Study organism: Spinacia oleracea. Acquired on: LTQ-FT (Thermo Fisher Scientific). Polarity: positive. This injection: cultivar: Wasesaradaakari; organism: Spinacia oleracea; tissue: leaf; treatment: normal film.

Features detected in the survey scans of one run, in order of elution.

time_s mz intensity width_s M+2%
1565 1059.229 9.4e3 15 -
1566 614.254 2.7e4 10 -
1566 552.830 2.3e4 39 -
1566 502.574 1.8e4 37 -
1566 425.256 1.6e4 14 -
1566 460.694 1.6e4 32 -
1566 309.998 1.3e4 10 -
1566 368.556 1.0e4 21 -
1569 769.147 1.9e4 6 -
1569 693.278 1.6e4 15 -
1571 523.109 3.2e4 49 -
1571 368.566 9.0e3 27 -
1573 308.001 1.5e4 26 -
1573 789.787 1.3e4 10 -
1573 610.213 1.0e4 139 -
1573 502.593 1.0e4 12 -
1574 595.131 2.1e4 7 -
1574 809.397 1.6e4 22 -
1580 394.881 1.1e4 13 -
1582 921.374 1.1e4 13 -
1583 309.998 1.5e4 16 -
1585 469.354 1.7e4 32 -
1585 1008.615 1.3e4 7 -
1585 1344.820 9.5e3 7 -
1587 541.282 1.8e4 31 -
1587 425.261 1.1e4 22 -
1589 551.854 1.1e4 56 -
1593 1140.660 1.5e4 57 -
1594 551.353 1.4e4 35 -
1596 1123.682 3.3e4 70 26
1596 394.244 1.3e4 8 -
1598 1139.656 2.1e4 74 -
1598 614.289 1.7e4 9 -
1598 308.001 1.4e4 60 -
1598 1265.583 1.1e4 9 -
1600 691.065 2.1e4 11 -
1600 394.895 1.6e4 23 -
1600 1105.667 1.4e4 44 -
1600 460.710 1.4e4 23 -
1600 425.275 1.3e4 30 -
